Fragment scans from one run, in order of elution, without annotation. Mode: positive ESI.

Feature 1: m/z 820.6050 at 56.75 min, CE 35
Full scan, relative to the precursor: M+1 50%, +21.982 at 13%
337.317|28.20, 360.424|10.36, 449.656|10.86, 495.541|33.89
509.504|15.41, 511.469|12.36, 540.637|14.71, 565.348|9.74
566.355|9.29, 641.809|62.70, 642.491|100.00, 680.284|9.94
693.186|9.88, 740.101|10.88, 754.659|28.59, 772.581|22.16
786.126|19.75, 803.560|15.97

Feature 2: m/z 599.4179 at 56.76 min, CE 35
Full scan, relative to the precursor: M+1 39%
209.171|4.24, 221.222|20.29, 222.103|6.04, 364.282|4.31
365.331|6.48, 377.310|6.02, 378.331|3.88, 390.449|4.58
391.266|5.93, 441.291|6.11, 442.336|8.02, 493.313|3.72
507.342|68.36, 508.387|100.00, 563.407|6.65, 564.374|16.16
581.527|42.72, 582.447|44.92

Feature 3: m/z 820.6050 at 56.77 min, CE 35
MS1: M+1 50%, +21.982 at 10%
337.310|48.93, 361.270|4.39, 623.508|14.14, 641.407|100.00
785.380|8.67, 803.283|3.29

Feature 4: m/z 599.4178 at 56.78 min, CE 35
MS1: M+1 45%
221.121|11.19, 364.236|3.98, 377.246|3.73, 415.315|3.07
441.386|8.15, 493.376|4.39, 507.355|100.00, 563.370|8.50
581.357|31.49

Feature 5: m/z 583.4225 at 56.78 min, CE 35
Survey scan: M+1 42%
221.103|13.56, 261.296|12.16, 311.303|10.60, 359.288|9.98
365.412|11.65, 377.247|14.06, 385.321|12.12, 391.392|14.56
405.451|10.51, 415.283|22.01, 429.264|9.91, 465.441|10.54
483.237|11.51, 491.340|33.25, 507.372|11.79, 525.475|15.10
541.450|12.41, 565.359|100.00

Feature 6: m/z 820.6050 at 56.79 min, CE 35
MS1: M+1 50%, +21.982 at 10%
337.316|24.40, 338.212|15.03, 433.207|5.53, 495.242|21.06
496.588|6.00, 499.008|4.94, 573.568|5.83, 608.278|5.23
623.437|12.54, 624.393|14.54, 627.952|5.85, 641.412|22.20
642.483|100.00, 745.475|5.64, 777.785|5.30, 786.335|8.36
790.257|8.53, 804.282|7.79

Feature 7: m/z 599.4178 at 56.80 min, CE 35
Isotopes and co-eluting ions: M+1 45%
203.161|3.94, 221.131|21.35, 222.154|5.83, 364.295|4.05
365.327|4.72, 377.296|5.76, 390.368|4.46, 391.293|7.19
441.379|6.89, 442.372|8.14, 493.381|4.98, 494.347|5.44
507.354|75.83, 508.365|100.00, 563.440|10.07, 564.415|13.15
581.412|42.48, 582.434|50.68

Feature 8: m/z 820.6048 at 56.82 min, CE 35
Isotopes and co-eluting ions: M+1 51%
337.366|44.53, 361.323|4.80, 623.512|14.28, 641.385|100.00
785.335|9.59

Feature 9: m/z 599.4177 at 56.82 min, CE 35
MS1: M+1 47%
221.163|12.48, 364.308|4.05, 377.205|3.99, 391.423|3.32
415.286|5.07, 441.299|8.07, 493.301|4.57, 507.366|100.00
563.459|9.81, 581.365|32.84

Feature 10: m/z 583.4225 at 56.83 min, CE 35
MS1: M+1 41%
209.179|9.14, 221.093|12.52, 261.274|13.05, 311.198|9.03
365.344|11.45, 375.436|10.35, 377.322|11.14, 385.443|9.46
391.377|9.51, 397.263|10.06, 415.328|21.37, 429.284|10.99
483.306|8.39, 491.287|34.45, 507.423|12.67, 525.379|11.62
541.480|13.29, 565.345|100.00

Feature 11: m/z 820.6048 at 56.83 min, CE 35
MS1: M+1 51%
338.317|24.82, 495.346|30.62, 549.180|11.24, 624.551|13.55
641.535|40.53, 642.577|100.00, 651.354|16.06, 679.500|15.16
680.382|15.53, 693.482|41.70, 709.223|10.78, 733.573|11.79
754.811|16.87, 763.990|11.11, 772.268|14.06, 785.201|17.86
803.291|97.12, 804.263|10.69

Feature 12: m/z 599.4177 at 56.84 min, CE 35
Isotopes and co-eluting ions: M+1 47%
209.154|4.57, 221.058|18.26, 222.161|5.01, 287.304|5.08
364.320|5.87, 377.315|7.15, 391.360|6.30, 415.283|6.19
428.859|6.02, 441.281|10.32, 442.298|8.06, 493.303|6.31
507.380|83.54, 508.344|100.00, 563.395|12.14, 564.390|9.36
581.494|50.34, 582.453|53.37

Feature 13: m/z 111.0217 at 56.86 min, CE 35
90.567|100.00, 99.432|17.96

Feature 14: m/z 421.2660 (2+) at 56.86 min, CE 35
319.301|16.64, 337.330|5.43, 343.269|100.00, 344.285|13.33
499.175|28.59, 500.212|6.20, 523.191|3.88

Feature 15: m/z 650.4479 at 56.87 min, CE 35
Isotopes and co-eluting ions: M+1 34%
184.138|100.00, 394.306|3.70, 593.309|4.88, 626.896|3.32
631.486|4.85, 632.292|4.96

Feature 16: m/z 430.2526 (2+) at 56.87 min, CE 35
203.138|3.02, 263.151|3.18, 287.278|14.81, 299.105|12.02
335.246|4.51, 336.302|3.12, 337.297|12.60, 358.506|8.19
359.195|20.28, 360.384|23.75, 361.217|80.57, 421.128|6.72
499.233|100.00, 500.262|13.44, 501.287|3.88, 523.209|8.72
573.173|31.91, 597.333|3.49

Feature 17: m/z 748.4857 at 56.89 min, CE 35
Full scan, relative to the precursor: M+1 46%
351.168|3.32, 589.393|42.90, 590.413|16.38, 607.331|77.78
608.368|23.13, 730.175|100.00, 731.209|34.25

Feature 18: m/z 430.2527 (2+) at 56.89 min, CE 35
287.194|11.73, 299.214|4.95, 335.223|5.54, 336.469|3.27
337.283|8.90, 349.025|5.61, 358.259|5.90, 359.230|33.11
360.458|32.23, 361.225|65.48, 421.013|5.26, 499.244|100.00
500.243|16.33, 501.363|3.96, 523.196|8.24, 573.182|26.73
597.289|3.97

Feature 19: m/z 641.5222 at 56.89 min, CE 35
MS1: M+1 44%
267.286|3.16, 285.287|7.17, 287.270|10.39, 337.253|12.96
361.254|4.24, 379.381|3.13, 449.406|3.21, 475.525|4.10
489.516|3.37, 515.519|3.06, 529.562|4.08, 531.439|10.50
543.425|5.97, 549.468|46.95, 557.580|7.84, 567.560|14.37
605.483|4.98, 623.438|100.00

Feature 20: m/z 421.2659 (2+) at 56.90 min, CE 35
319.282|16.56, 337.343|5.15, 343.268|100.00, 344.291|11.61
499.215|27.81, 500.293|4.79, 523.190|3.93

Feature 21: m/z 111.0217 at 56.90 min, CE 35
83.090|3.61, 88.110|5.86, 89.951|100.00

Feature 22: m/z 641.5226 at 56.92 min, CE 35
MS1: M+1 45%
269.293|5.63, 287.307|9.72, 337.296|18.76, 361.330|5.12
498.444|14.84, 499.451|5.62, 503.251|5.43, 531.419|9.95
532.549|4.74, 543.420|6.52, 549.462|43.65, 550.557|14.50
557.360|7.06, 567.454|9.94, 568.445|5.72, 605.320|5.98
623.489|100.00, 624.531|34.69

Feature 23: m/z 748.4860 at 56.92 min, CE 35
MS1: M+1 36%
351.311|3.79, 589.398|57.18, 607.304|81.59, 729.629|7.82
730.230|100.00

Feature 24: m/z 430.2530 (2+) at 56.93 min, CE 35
287.195|8.34, 299.148|7.36, 335.271|8.76, 336.248|7.54
337.295|7.89, 348.645|9.58, 358.487|8.38, 359.236|59.91
360.224|43.33, 361.288|62.16, 420.649|5.26, 421.337|4.34
499.245|100.00, 500.261|35.67, 501.266|5.04, 523.238|9.50
524.284|5.09, 573.273|20.37

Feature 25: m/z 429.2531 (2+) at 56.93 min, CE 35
334.166|5.23, 335.243|14.47, 348.074|9.78, 357.162|4.49
358.243|35.57, 359.238|100.00, 420.062|8.20, 499.225|77.29
500.296|5.50, 523.277|9.96, 571.290|3.28

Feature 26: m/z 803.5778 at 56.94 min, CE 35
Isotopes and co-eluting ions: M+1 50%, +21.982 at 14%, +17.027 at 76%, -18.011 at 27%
547.109|12.17, 607.356|13.98, 641.542|83.45, 660.566|15.22
661.609|100.00, 662.615|62.30, 679.520|37.23, 680.462|17.87
705.516|33.91, 730.457|13.21, 742.354|21.88, 748.064|32.62
749.213|39.31, 757.297|11.43, 759.419|47.46, 760.346|56.35
767.341|15.06, 785.361|79.39

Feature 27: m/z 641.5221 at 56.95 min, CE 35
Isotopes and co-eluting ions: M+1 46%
269.229|6.12, 285.261|6.34, 337.251|22.46, 339.370|6.87
361.372|4.31, 498.233|14.06, 529.357|4.42, 531.486|8.29
532.477|4.56, 543.390|6.09, 549.455|39.23, 550.499|13.84
557.571|6.04, 567.431|11.04, 568.519|4.39, 605.476|4.71
623.441|100.00, 624.555|29.61

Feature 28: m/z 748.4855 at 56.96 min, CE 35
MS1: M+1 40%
589.402|48.58, 607.251|71.68, 730.250|100.00

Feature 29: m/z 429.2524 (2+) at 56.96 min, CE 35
334.404|3.32, 335.328|14.88, 348.263|9.42, 357.362|4.25
358.475|26.95, 359.227|100.00, 411.283|4.49, 420.089|10.16
499.171|77.64, 500.217|4.19, 523.350|10.03

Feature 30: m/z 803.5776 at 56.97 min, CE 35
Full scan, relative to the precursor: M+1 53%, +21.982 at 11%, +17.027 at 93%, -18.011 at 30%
337.386|17.03, 547.308|16.28, 641.621|100.00, 661.451|95.80
662.478|47.39, 679.383|24.82, 680.357|17.33, 725.430|16.26
741.865|21.83, 748.271|46.31, 749.292|30.47, 757.277|11.47
759.751|62.01, 760.562|42.63, 767.339|41.41, 785.065|87.30
785.722|75.68, 794.363|20.98

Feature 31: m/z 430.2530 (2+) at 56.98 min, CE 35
177.113|4.51, 287.206|6.84, 299.328|5.72, 335.260|14.70
336.237|11.25, 337.236|6.40, 348.634|14.16, 358.535|9.89
359.294|100.00, 360.226|72.31, 361.227|48.41, 421.110|7.17
499.273|96.04, 500.282|48.83, 501.273|8.70, 523.294|7.89
524.295|5.83, 573.234|14.90

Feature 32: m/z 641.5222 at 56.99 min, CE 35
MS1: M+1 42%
285.232|6.86, 287.323|11.16, 337.323|26.12, 339.409|9.15
361.418|5.59, 475.312|5.35, 498.333|14.70, 499.470|5.54
531.484|10.03, 543.541|9.19, 549.487|47.17, 550.482|15.04
557.357|9.67, 567.432|15.37, 605.339|6.01, 622.863|15.34
623.523|100.00, 624.414|33.79

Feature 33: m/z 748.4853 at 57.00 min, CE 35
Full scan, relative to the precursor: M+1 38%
589.426|50.29, 607.295|71.58, 730.230|100.00

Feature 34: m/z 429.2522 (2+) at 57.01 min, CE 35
335.302|13.94, 348.327|7.79, 358.222|11.76, 359.327|100.00
419.865|8.65, 499.257|74.41, 500.244|3.24, 523.209|8.59
571.185|3.80

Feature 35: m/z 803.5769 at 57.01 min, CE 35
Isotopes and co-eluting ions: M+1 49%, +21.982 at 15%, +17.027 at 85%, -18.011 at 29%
337.272|7.18, 481.027|7.46, 547.073|7.21, 641.579|59.91
660.750|13.01, 661.654|62.94, 662.634|25.24, 679.369|9.36
680.415|24.00, 705.507|16.61, 730.410|7.92, 742.163|9.67
748.120|24.35, 749.260|15.45, 759.119|19.46, 760.311|47.68
767.553|20.29, 785.212|100.00

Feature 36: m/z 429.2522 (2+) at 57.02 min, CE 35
335.223|14.03, 348.187|6.57, 359.207|100.00, 360.185|11.95
420.218|4.20, 499.222|64.36, 500.291|12.21, 523.189|7.56
571.149|3.49

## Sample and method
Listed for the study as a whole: Physcomitrium patens, blank sample
MS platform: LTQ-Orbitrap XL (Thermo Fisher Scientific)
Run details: treatment: 34S treatment; strain: Gransden; tissue: gametophore; organism: Physcomitrium patens
Title: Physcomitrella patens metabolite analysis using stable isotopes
